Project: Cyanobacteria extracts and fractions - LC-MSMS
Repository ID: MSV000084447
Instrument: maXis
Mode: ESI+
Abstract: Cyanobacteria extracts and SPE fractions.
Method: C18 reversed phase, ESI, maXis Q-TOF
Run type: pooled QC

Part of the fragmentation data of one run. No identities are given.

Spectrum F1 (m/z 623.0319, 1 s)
(289.9327) 10
(331.9442) 15
(351.9524) 11
(393.9645) 29
(413.9722) 19
(415.9668) 15
(455.9835) 24
(457.9792) 8
(475.9901) 29
(477.9861) 43
(540.0044) 100
(541.0079) 12
(558.0152) 36
(623.0322) 70

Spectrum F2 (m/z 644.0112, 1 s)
(298.8849) 5
(327.1880) 6
(327.2208) 17
(354.8835) 5
(411.0943) 6
(452.8020) 6
(518.0074) 6
(540.0023) 8
(541.9798) 5
(582.0134) 9
(602.0201) 50
(622.0304) 9
(622.0737) 6
(644.0115) 100

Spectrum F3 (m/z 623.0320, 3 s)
(289.9325) 5
(331.9441) 9
(351.9517) 6
(393.9641) 17
(413.9716) 12
(415.9665) 11
(455.9826) 16
(457.9788) 5
(475.9911) 17
(477.9864) 33
(540.0046) 80
(541.0084) 9
(558.0152) 28
(623.0314) 100

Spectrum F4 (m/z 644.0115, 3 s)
(325.2021) 7
(327.1847) 6
(339.1897) 12
(397.9659) 5
(455.9905) 5
(462.1093) 5
(517.9955) 6
(582.0200) 8
(602.0208) 33
(644.0086) 100

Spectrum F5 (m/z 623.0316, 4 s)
(289.9322) 5
(331.9449) 10
(351.9523) 7
(393.9637) 18
(413.9708) 10
(415.9667) 10
(455.9832) 16
(457.9786) 5
(475.9900) 17
(477.9862) 33
(540.0042) 79
(541.0069) 11
(558.0160) 28
(623.0314) 100

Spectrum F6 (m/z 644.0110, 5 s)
(270.0863) 5
(288.0357) 5
(325.2065) 10
(327.1889) 7
(460.9819) 6
(582.0151) 8
(602.0162) 37
(603.0262) 5
(622.0234) 6
(622.0699) 6
(623.0278) 5
(644.0075) 100

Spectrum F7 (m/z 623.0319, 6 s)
(289.9319) 5
(331.9445) 12
(351.9526) 8
(393.9646) 18
(413.9714) 12
(415.9665) 12
(455.9837) 17
(457.9787) 5
(475.9899) 17
(477.9850) 33
(540.0039) 87
(541.0071) 10
(558.0147) 30
(623.0314) 100

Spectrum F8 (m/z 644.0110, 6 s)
(304.8962) 6
(325.1996) 7
(327.2223) 9
(339.1826) 4
(341.1962) 5
(455.9776) 4
(475.3760) 3
(521.9195) 3
(562.0253) 4
(602.0223) 26
(622.0260) 12
(644.0095) 100

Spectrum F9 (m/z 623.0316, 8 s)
(289.9323) 6
(331.9443) 9
(351.9529) 7
(393.9641) 18
(413.9709) 11
(415.9663) 11
(455.9836) 16
(457.9807) 5
(475.9897) 18
(477.9854) 33
(540.0040) 81
(541.0058) 10
(558.0148) 27
(623.0314) 100

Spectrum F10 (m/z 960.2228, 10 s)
(337.1724) 2
(339.1844) 43
(340.1890) 12
(341.2019) 25
(342.2007) 10
(343.2166) 3
(345.2280) 3
(357.1951) 15
(358.1991) 3
(430.0806) 3
(644.0097) 100
(645.0164) 9
(646.0208) 2
(845.6193) 3

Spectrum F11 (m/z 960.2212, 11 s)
(221.0663) 4
(299.0479) 4
(339.1361) 3
(339.1849) 56
(340.1866) 7
(341.1995) 49
(342.2043) 12
(343.2143) 7
(356.0723) 3
(357.1972) 9
(358.2008) 3
(644.0113) 100
(645.0145) 20
(646.0200) 3

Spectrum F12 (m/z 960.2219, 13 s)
(239.0823) 4
(299.0505) 3
(339.1838) 56
(340.1852) 17
(341.2012) 40
(342.2036) 8
(343.2072) 3
(357.1945) 12
(358.1998) 4
(415.0288) 3
(622.0322) 8
(644.0099) 100
(645.0146) 11
(705.9856) 3

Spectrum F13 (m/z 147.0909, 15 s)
(62.9508) 6
(64.9463) 8
(69.0227) 4
(82.0349) 4
(84.0517) 100
(84.9309) 3
(85.0563) 4
(105.9771) 8
(120.9637) 6
(121.9948) 11
(123.9918) 16

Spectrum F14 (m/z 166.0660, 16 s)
(77.0085) 10
(79.0242) 6
(84.0507) 6
(84.9309) 94
(90.9185) 7
(91.0251) 6
(93.0410) 6
(102.9430) 7
(103.0273) 58
(104.0305) 22
(120.0563) 100
(121.0613) 12
(124.0618) 5
(137.0817) 6

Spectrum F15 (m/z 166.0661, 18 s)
(77.0075) 4
(79.0240) 2
(84.9305) 9
(91.0260) 9
(93.0432) 5
(95.0218) 3
(103.0278) 80
(104.0309) 4
(105.0189) 2
(118.0416) 2
(119.0469) 3
(120.0563) 100
(121.0604) 14
(151.0025) 8

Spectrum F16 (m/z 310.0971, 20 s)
(182.0414) 7
(183.0446) 1
(210.0381) 22
(210.0750) 13
(211.0414) 3
(211.0786) 3
(236.0568) 2
(238.0716) 100
(239.0751) 16
(240.0773) 1
(282.0642) 47
(283.0677) 6
(310.0968) 47

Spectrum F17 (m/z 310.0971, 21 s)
(182.0413) 6
(183.0439) 1
(210.0381) 28
(210.0750) 20
(211.0418) 4
(211.0787) 3
(236.0585) 2
(238.0717) 100
(239.0750) 13
(240.0761) 1
(282.0642) 63
(283.0685) 9
(310.0970) 53

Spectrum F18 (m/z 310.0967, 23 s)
(124.0620) 3
(125.0630) 2
(182.0420) 8
(204.0284) 3
(210.0379) 30
(210.0726) 17
(211.0422) 3
(211.0802) 3
(238.0716) 100
(239.0756) 12
(282.0638) 69
(283.0673) 7
(308.0770) 3
(310.0961) 52

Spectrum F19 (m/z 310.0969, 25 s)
(123.0541) 3
(182.0404) 6
(210.0373) 36
(210.0737) 18
(211.0426) 6
(211.0789) 4
(236.0541) 3
(238.0723) 100
(239.0749) 20
(240.0784) 4
(271.0198) 4
(282.0636) 67
(283.0712) 7
(310.0965) 65

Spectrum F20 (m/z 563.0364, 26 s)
(108.0205) 2
(155.9896) 12
(204.0270) 4
(271.0189) 6
(279.0787) 7
(293.0028) 100
(294.0049) 11
(294.9997) 11
(308.9675) 4
(311.0136) 8
(326.9831) 7
(344.9927) 11
(363.0026) 11
(365.0046) 2

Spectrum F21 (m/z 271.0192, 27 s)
(65.0077) 4
(80.0203) 2
(92.0214) 60
(93.0250) 4
(108.0185) 100
(109.0219) 7
(110.0339) 5
(116.0024) 14
(120.0317) 2
(155.9902) 77
(156.9944) 5
(157.9882) 2
(177.9545) 2
(271.0197) 2

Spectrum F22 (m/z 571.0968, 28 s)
(204.0277) 4
(208.0010) 3
(213.0957) 3
(279.0793) 7
(291.1079) 4
(293.0028) 15
(293.1591) 3
(301.0623) 100
(302.0627) 12
(303.0588) 4
(323.0442) 3
(335.0404) 3
(344.9932) 3
(371.0583) 4

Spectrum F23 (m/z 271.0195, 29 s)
(65.0096) 3
(80.0178) 2
(84.9303) 2
(92.0218) 52
(93.0252) 6
(108.0184) 100
(109.0216) 7
(110.0340) 5
(116.0019) 13
(155.9903) 69
(156.9958) 4
(157.9895) 2
(174.8801) 2
(271.0156) 2

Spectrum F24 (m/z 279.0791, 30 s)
(92.0213) 33
(93.0268) 5
(95.0329) 7
(108.0183) 63
(109.0210) 5
(122.0470) 9
(124.0627) 100
(125.0659) 8
(155.9902) 44
(186.0142) 32
(204.0265) 49
(205.0300) 4
(213.0974) 19
(279.0793) 11

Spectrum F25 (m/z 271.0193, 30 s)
(65.0065) 3
(80.0191) 4
(92.0217) 61
(93.0246) 3
(105.0441) 3
(108.0186) 100
(109.0224) 6
(110.0354) 3
(116.0037) 20
(120.0323) 3
(130.9787) 3
(155.9902) 79
(156.9926) 4
(177.9575) 4

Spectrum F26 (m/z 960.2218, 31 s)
(299.0496) 3
(323.0481) 3
(339.1840) 57
(340.1929) 14
(341.1988) 26
(342.2013) 10
(343.2177) 8
(357.1937) 7
(361.0163) 3
(429.0930) 3
(622.0231) 4
(644.0109) 100
(645.0128) 22
(645.9897) 2

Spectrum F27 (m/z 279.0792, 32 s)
(65.0073) 4
(92.0214) 29
(95.0329) 7
(108.0185) 56
(122.0481) 6
(124.0625) 100
(125.0654) 5
(149.0004) 5
(155.9904) 48
(186.0145) 32
(204.0268) 52
(205.0319) 5
(213.0978) 21
(279.0790) 7

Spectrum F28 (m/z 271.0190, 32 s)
(65.0075) 5
(92.0208) 35
(105.0485) 4
(108.0181) 100
(110.0300) 9
(116.0049) 10
(120.0294) 6
(130.9775) 4
(148.9893) 6
(153.0034) 4
(155.9898) 64
(174.8823) 4
(194.9993) 3
(213.1481) 4

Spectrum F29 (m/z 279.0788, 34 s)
(84.9305) 5
(92.0211) 32
(95.0335) 5
(108.0180) 61
(122.0478) 5
(124.0624) 100
(125.0653) 10
(149.0018) 8
(155.9905) 44
(186.0147) 28
(204.0266) 59
(205.0345) 5
(213.0971) 23
(279.0787) 19

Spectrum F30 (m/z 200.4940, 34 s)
(74.9005) 11
(92.0199) 25
(93.0274) 8
(107.0349) 10
(108.0187) 63
(128.9270) 14
(132.9474) 9
(139.9940) 13
(155.9917) 52
(156.9986) 22
(158.9440) 13
(167.9425) 24
(185.9547) 100
(188.9848) 6

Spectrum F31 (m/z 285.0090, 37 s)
(65.0064) 4
(80.0204) 3
(92.0218) 55
(93.0233) 3
(108.0185) 100
(109.0215) 4
(110.0349) 6
(120.0304) 2
(129.9930) 11
(131.9903) 3
(155.9903) 68
(156.9930) 5
(157.9854) 2
(184.0567) 1

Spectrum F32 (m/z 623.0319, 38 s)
(289.9314) 7
(331.9446) 11
(351.9521) 7
(393.9641) 21
(413.9707) 13
(415.9658) 12
(455.9837) 18
(457.9782) 5
(475.9890) 21
(477.9853) 31
(540.0042) 85
(541.0059) 11
(558.0149) 30
(623.0315) 100

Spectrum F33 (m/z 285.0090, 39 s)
(65.0061) 4
(80.0189) 3
(81.0392) 2
(92.0218) 42
(93.0251) 2
(108.0187) 100
(109.0215) 4
(110.0331) 6
(129.9934) 5
(130.9774) 5
(155.9900) 67
(156.9933) 4
(157.9874) 4
(219.0279) 2

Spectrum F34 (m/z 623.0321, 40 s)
(289.9318) 4
(331.9446) 9
(351.9510) 5
(393.9635) 18
(413.9711) 10
(415.9669) 12
(455.9828) 16
(457.9796) 5
(475.9904) 16
(477.9849) 31
(540.0041) 80
(541.0068) 10
(558.0149) 25
(623.0317) 100

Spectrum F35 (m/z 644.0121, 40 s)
(325.1989) 14
(326.2039) 6
(327.2087) 6
(474.1069) 5
(562.0045) 6
(602.0202) 47
(622.0276) 11
(644.0110) 100

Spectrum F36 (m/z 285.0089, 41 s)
(92.0220) 66
(108.0185) 95
(129.9928) 9
(130.9771) 6
(131.9912) 4
(143.0628) 4
(145.0801) 4
(149.0730) 4
(155.9903) 100
(156.9946) 4
(161.0716) 4
(169.0812) 8
(197.1166) 4
(280.9221) 5

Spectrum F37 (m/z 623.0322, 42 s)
(289.9330) 6
(331.9437) 9
(351.9521) 6
(393.9641) 17
(413.9707) 11
(415.9668) 12
(455.9823) 15
(457.9798) 5
(475.9902) 18
(477.9858) 33
(540.0042) 79
(541.0075) 10
(558.0165) 26
(623.0314) 100

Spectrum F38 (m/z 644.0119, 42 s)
(325.2061) 6
(327.2177) 11
(339.1993) 4
(344.8714) 4
(518.0055) 6
(582.0201) 12
(602.0224) 49
(603.0248) 9
(622.0193) 6
(644.0156) 100

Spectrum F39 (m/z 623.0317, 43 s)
(289.9315) 5
(331.9449) 8
(351.9516) 6
(393.9642) 16
(413.9711) 10
(415.9672) 10
(455.9836) 15
(457.9770) 5
(475.9889) 18
(477.9861) 30
(540.0042) 74
(541.0070) 8
(558.0146) 25
(623.0317) 100

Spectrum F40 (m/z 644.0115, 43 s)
(293.1278) 5
(318.6687) 5
(323.1880) 5
(325.1991) 14
(327.2149) 7
(339.1747) 5
(518.0147) 5
(522.0078) 5
(524.2016) 6
(540.0068) 11
(602.0223) 34
(603.0203) 13
(622.0372) 14
(644.0135) 100

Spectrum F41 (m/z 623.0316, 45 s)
(289.9313) 6
(331.9442) 10
(351.9516) 7
(393.9639) 19
(413.9708) 13
(415.9666) 12
(455.9828) 15
(457.9794) 5
(475.9894) 21
(477.9861) 31
(540.0041) 82
(541.0075) 9
(558.0148) 30
(623.0319) 100

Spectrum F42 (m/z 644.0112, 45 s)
(325.2040) 10
(327.2141) 7
(341.2100) 6
(469.0256) 5
(518.0130) 7
(582.0095) 7
(602.0275) 23
(622.0314) 10
(644.0071) 100

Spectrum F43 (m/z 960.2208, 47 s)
(226.9328) 2
(337.0911) 2
(337.1814) 3
(339.1841) 57
(340.1834) 16
(341.2003) 35
(342.2010) 10
(343.2121) 6
(357.1987) 6
(358.2065) 2
(600.9772) 2
(622.0298) 5
(644.0112) 100
(645.0099) 16

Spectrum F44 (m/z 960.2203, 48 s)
(337.1696) 2
(339.1838) 60
(339.2807) 4
(340.1870) 9
(341.1985) 36
(342.0109) 2
(342.2030) 5
(343.2180) 3
(355.0630) 3
(357.2010) 9
(358.2029) 5
(359.0152) 7
(644.0108) 100
(645.0136) 13

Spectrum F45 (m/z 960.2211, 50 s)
(207.0206) 2
(299.0527) 3
(339.1832) 58
(340.1890) 9
(341.0078) 2
(341.2008) 31
(342.2045) 3
(343.2140) 4
(357.1955) 9
(359.0240) 2
(564.7149) 2
(644.0129) 100
(645.0134) 9
(916.2161) 2

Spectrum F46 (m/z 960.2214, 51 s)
(80.9189) 3
(337.1675) 5
(339.1837) 77
(340.1906) 18
(341.1998) 47
(342.2051) 6
(343.2061) 4
(357.1904) 5
(358.1984) 7
(359.0230) 5
(644.0107) 100
(645.0150) 23
(646.0128) 4

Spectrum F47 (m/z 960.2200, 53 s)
(281.0390) 4
(339.1846) 66
(340.1870) 15
(341.1997) 42
(342.1960) 7
(343.2262) 4
(357.1991) 10
(358.1985) 4
(416.0226) 3
(429.0842) 3
(622.0287) 4
(644.0129) 100
(645.0132) 14

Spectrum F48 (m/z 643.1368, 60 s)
(325.2069) 2
(329.1273) 1
(331.1414) 1
(333.0536) 100
(334.0566) 18
(335.0559) 4
(339.1831) 1
(355.0352) 1
(367.0348) 1
(385.0424) 4
(393.9615) 1
(540.0052) 2
(602.0279) 5
(622.0290) 2

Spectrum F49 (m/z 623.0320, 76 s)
(289.9322) 5
(331.9455) 10
(351.9520) 7
(393.9636) 19
(413.9720) 13
(415.9662) 13
(455.9832) 18
(457.9787) 6
(475.9896) 20
(477.9855) 34
(540.0043) 88
(541.0065) 11
(558.0156) 29
(623.0318) 100

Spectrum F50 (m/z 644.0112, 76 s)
(239.0935) 4
(325.1991) 6
(327.1807) 7
(339.1883) 5
(341.1953) 5
(582.0226) 6
(602.0220) 25
(603.0131) 7
(622.0347) 5
(644.0106) 100

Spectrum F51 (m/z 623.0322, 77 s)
(289.9312) 6
(331.9444) 9
(351.9517) 5
(393.9639) 18
(413.9711) 11
(415.9664) 11
(455.9832) 17
(457.9791) 4
(475.9893) 19
(477.9853) 33
(540.0041) 83
(541.0070) 11
(558.0153) 27
(623.0316) 100

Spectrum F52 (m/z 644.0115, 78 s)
(288.0364) 4
(325.2069) 6
(341.1974) 5
(553.9593) 4
(582.0216) 4
(602.0192) 25
(622.0314) 8
(644.0098) 100

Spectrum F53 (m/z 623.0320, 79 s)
(289.9322) 6
(331.9453) 10
(351.9527) 8
(393.9634) 19
(413.9718) 11
(415.9667) 12
(455.9825) 16
(457.9775) 5
(475.9906) 18
(477.9861) 34
(540.0040) 82
(541.0074) 11
(558.0161) 27
(623.0319) 100

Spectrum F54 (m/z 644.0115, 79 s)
(95.0576) 5
(325.2058) 11
(327.2250) 15
(341.2415) 5
(374.8517) 6
(387.2248) 5
(543.7654) 5
(602.0219) 63
(604.0206) 6
(622.0252) 9
(644.0090) 100

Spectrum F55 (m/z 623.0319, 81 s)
(289.9324) 5
(331.9461) 8
(351.9506) 7
(393.9644) 19
(413.9714) 11
(415.9668) 9
(455.9835) 16
(457.9796) 5
(475.9901) 18
(477.9853) 30
(540.0043) 75
(541.0058) 10
(558.0149) 25
(623.0317) 100

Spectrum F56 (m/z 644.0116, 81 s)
(297.1749) 6
(325.2014) 7
(327.2175) 9
(339.1836) 6
(341.2010) 11
(480.3972) 6
(539.9989) 6
(562.0039) 9
(582.0215) 7
(602.0223) 30
(603.0233) 7
(604.0128) 6
(622.0319) 12
(644.0112) 100

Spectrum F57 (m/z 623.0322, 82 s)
(289.9304) 5
(331.9445) 10
(351.9520) 7
(393.9641) 18
(413.9709) 10
(415.9666) 12
(455.9830) 16
(457.9798) 6
(475.9901) 16
(477.9854) 29
(540.0043) 79
(541.0069) 10
(558.0146) 25
(623.0321) 100

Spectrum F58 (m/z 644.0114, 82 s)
(325.2055) 14
(329.2084) 7
(339.1820) 8
(341.1982) 8
(393.9696) 6
(540.0114) 5
(582.0285) 8
(602.0254) 42
(602.1069) 6
(603.0245) 6
(622.0367) 7
(637.9666) 6
(641.0007) 6
(644.0108) 100

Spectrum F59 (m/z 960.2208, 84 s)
(158.9440) 3
(324.6691) 5
(337.1687) 3
(339.1247) 3
(339.1845) 68
(340.1849) 17
(341.2005) 47
(342.2012) 12
(343.2142) 3
(355.0635) 3
(357.1945) 13
(359.0204) 3
(644.0096) 100
(645.0142) 14

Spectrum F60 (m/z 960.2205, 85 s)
(149.0215) 2
(225.0286) 2
(336.0710) 4
(337.0915) 2
(339.1841) 53
(340.1861) 11
(341.1989) 29
(342.2047) 9
(343.2138) 3
(357.1942) 20
(622.0366) 5
(644.0120) 100
(645.0126) 15
(646.0107) 4

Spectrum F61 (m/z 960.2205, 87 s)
(221.0691) 4
(300.0516) 3
(337.1718) 6
(339.1829) 76
(340.1857) 15
(341.1999) 43
(342.2008) 10
(343.2133) 14
(355.0596) 6
(357.1943) 12
(359.2139) 3
(468.3157) 3
(644.0118) 100
(645.0187) 13

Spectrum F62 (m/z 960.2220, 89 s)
(239.0828) 3
(299.0550) 5
(339.1853) 71
(340.1845) 18
(341.1988) 26
(342.2033) 4
(343.2158) 3
(355.0665) 4
(357.2002) 12
(622.0318) 3
(623.0325) 3
(644.0098) 100
(645.0111) 18
(646.0093) 2

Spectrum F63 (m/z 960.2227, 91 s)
(299.0562) 4
(337.1759) 2
(339.1838) 79
(339.2921) 2
(340.1903) 12
(341.2013) 40
(342.2035) 7
(343.2151) 5
(355.0615) 2
(355.1827) 2
(357.1937) 17
(622.0367) 3
(644.0106) 100
(645.0148) 14

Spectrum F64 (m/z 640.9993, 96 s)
(324.1968) 17
(325.2018) 22
(339.1774) 29
(341.1874) 19
(358.9049) 17
(472.9870) 18
(602.0175) 100
(603.0374) 20
(622.0296) 28
(640.9938) 21

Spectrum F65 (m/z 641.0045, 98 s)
(323.1805) 13
(325.1998) 36
(327.2179) 20
(341.2054) 25
(357.1950) 12
(506.8436) 15
(518.0016) 16
(524.8001) 11
(528.8256) 12
(529.1502) 10
(602.0225) 100
(603.0126) 10
(622.0287) 21

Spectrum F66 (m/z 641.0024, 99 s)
(288.9155) 13
(319.9214) 10
(325.2014) 21
(339.1941) 11
(341.2043) 13
(516.0236) 9
(554.8935) 11
(602.0197) 100
(622.0341) 27

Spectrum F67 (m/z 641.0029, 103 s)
(212.0190) 9
(317.9817) 13
(325.2032) 60
(326.2075) 10
(327.2179) 14
(341.2015) 14
(357.1637) 11
(365.1344) 13
(582.0186) 10
(602.0211) 100
(622.0247) 10
(641.0063) 13

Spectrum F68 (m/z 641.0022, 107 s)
(325.2041) 13
(327.1849) 8
(327.2201) 17
(407.1254) 8
(582.0236) 7
(602.0231) 100
(622.0244) 18

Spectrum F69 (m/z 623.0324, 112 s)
(289.9317) 6
(331.9446) 10
(351.9529) 7
(393.9638) 17
(413.9711) 13
(415.9677) 11
(455.9820) 16
(457.9794) 6
(475.9888) 17
(477.9858) 31
(540.0041) 85
(541.0060) 10
(558.0146) 28
(623.0321) 100

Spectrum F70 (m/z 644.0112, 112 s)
(327.1842) 7
(327.2191) 13
(339.1750) 5
(473.0839) 5
(582.0101) 12
(602.0250) 45
(603.0176) 9
(604.0131) 6
(622.0251) 7
(639.9639) 6
(640.9939) 6
(644.0109) 100

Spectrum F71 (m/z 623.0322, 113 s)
(289.9317) 5
(331.9449) 10
(351.9526) 6
(393.9644) 16
(413.9711) 10
(415.9667) 10
(455.9834) 15
(457.9777) 5
(475.9889) 16
(477.9853) 31
(540.0044) 81
(541.0057) 9
(558.0156) 25
(623.0322) 100

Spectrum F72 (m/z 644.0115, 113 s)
(325.1978) 5
(327.2182) 9
(518.0095) 9
(520.0044) 5
(539.9937) 7
(602.0222) 44
(603.0185) 5
(622.0437) 6
(637.9667) 8
(644.0068) 100

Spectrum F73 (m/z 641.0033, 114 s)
(226.9348) 11
(323.1896) 12
(325.2031) 21
(327.2232) 14
(339.1871) 13
(341.2068) 20
(481.8846) 12
(510.8391) 9
(540.0081) 13
(602.0231) 100
(603.0370) 19
(622.0265) 15

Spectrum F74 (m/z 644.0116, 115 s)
(325.2026) 10
(327.2216) 5
(341.2087) 6
(408.8433) 5
(602.0257) 32
(622.0187) 8
(644.0108) 100

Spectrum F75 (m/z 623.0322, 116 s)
(289.9323) 5
(331.9435) 9
(351.9512) 6
(393.9640) 17
(413.9709) 10
(415.9677) 11
(455.9829) 14
(457.9791) 5
(475.9897) 15
(477.9854) 27
(540.0044) 76
(541.0060) 9
(558.0151) 24
(623.0315) 100

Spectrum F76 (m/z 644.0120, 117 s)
(325.2053) 7
(327.1778) 4
(327.2189) 8
(329.1960) 4
(343.2116) 5
(539.9979) 4
(562.0076) 4
(602.0241) 27
(622.0416) 7
(644.0097) 100

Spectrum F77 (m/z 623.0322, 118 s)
(289.9323) 7
(331.9441) 10
(351.9506) 7
(393.9646) 19
(413.9708) 10
(415.9677) 11
(455.9830) 17
(457.9796) 5
(475.9902) 18
(477.9861) 31
(540.0045) 80
(541.0071) 10
(558.0155) 27
(623.0319) 100

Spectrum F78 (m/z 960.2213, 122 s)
(337.0887) 2
(337.1624) 2
(339.1840) 57
(340.1873) 20
(341.1978) 35
(342.2037) 10
(343.2118) 6
(345.2372) 4
(355.0584) 2
(357.1943) 11
(611.9699) 2
(644.0095) 100
(645.0123) 23
(646.0021) 3

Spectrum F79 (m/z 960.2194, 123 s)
(299.0499) 2
(339.1842) 58
(339.2737) 2
(340.1047) 3
(340.1877) 12
(341.2008) 41
(342.2038) 12
(343.2125) 7
(355.0607) 3
(357.1938) 17
(497.9543) 2
(622.0381) 3
(644.0131) 100
(645.0158) 15

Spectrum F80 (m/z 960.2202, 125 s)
(239.0754) 2
(299.0507) 3
(337.1616) 3
(339.1843) 64
(340.1896) 16
(341.2000) 32
(342.2059) 12
(343.2144) 9
(344.2131) 2
(357.1942) 8
(358.2126) 3
(622.0276) 5
(644.0120) 100
(645.0109) 15

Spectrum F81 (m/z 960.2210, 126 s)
(299.0504) 4
(337.1669) 3
(339.1838) 79
(340.1868) 14
(341.2014) 39
(342.2095) 8
(343.2098) 4
(357.1967) 13
(358.1963) 4
(359.0215) 4
(429.0841) 3
(644.0116) 100
(645.0156) 18
(646.0263) 2

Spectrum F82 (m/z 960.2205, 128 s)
(207.0167) 3
(288.9207) 5
(339.1820) 66
(340.1890) 18
(341.1987) 53
(342.2055) 8
(343.2082) 6
(355.0593) 4
(355.1781) 2
(357.1949) 9
(530.8512) 3
(644.0109) 100
(645.0133) 8
(646.0170) 2

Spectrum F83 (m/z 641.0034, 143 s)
(288.9105) 39
(325.2087) 44
(325.2631) 17
(327.2156) 39
(339.1822) 22
(341.1953) 56
(512.9948) 16
(602.0288) 100
(603.0217) 28
(622.0308) 39
(638.1578) 25

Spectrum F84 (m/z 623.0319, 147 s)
(289.9327) 5
(331.9445) 9
(351.9511) 8
(393.9641) 17
(413.9711) 12
(415.9669) 13
(455.9832) 18
(457.9795) 5
(475.9903) 18
(477.9860) 27
(540.0042) 77
(541.0068) 9
(558.0148) 26
(623.0316) 100

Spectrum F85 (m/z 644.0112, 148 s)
(158.9437) 7
(325.1717) 7
(327.2217) 10
(341.1989) 12
(343.2075) 5
(434.7896) 6
(496.2928) 5
(582.0185) 11
(602.0186) 47
(603.0347) 6
(644.0145) 100

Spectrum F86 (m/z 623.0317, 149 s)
(289.9322) 4
(331.9441) 9
(351.9510) 7
(393.9641) 19
(413.9708) 10
(415.9669) 11
(455.9829) 16
(457.9803) 5
(475.9908) 18
(477.9857) 32
(540.0042) 77
(541.0080) 8
(558.0145) 27
(623.0318) 100

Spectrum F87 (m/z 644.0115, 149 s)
(325.1953) 6
(327.2241) 7
(328.2183) 5
(341.1997) 6
(342.2046) 4
(442.9510) 6
(548.9984) 5
(602.0281) 25
(603.0126) 9
(622.0321) 9
(644.0097) 100

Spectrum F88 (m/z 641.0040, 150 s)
(325.2042) 45
(327.2234) 49
(339.1842) 49
(340.1895) 33
(341.1970) 54
(456.5200) 26
(487.8573) 26
(517.9851) 28
(602.0211) 100
(603.0249) 55
(622.0381) 33
(640.9965) 43

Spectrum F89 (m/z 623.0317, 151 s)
(289.9322) 5
(331.9446) 10
(351.9521) 7
(393.9638) 17
(413.9701) 11
(415.9662) 13
(455.9826) 15
(457.9765) 5
(475.9903) 17
(477.9854) 30
(540.0047) 75
(541.0060) 9
(558.0151) 25
(623.0315) 100

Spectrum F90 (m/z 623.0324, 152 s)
(289.9309) 5
(331.9444) 9
(351.9517) 7
(393.9651) 19
(413.9713) 12
(415.9666) 10
(455.9833) 15
(457.9788) 5
(475.9900) 17
(477.9853) 32
(540.0047) 84
(541.0070) 10
(558.0161) 26
(623.0326) 100

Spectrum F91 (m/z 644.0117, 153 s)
(325.2022) 13
(327.2205) 5
(339.1053) 5
(366.8670) 5
(542.0023) 5
(582.0227) 7
(602.0190) 35
(644.0128) 100
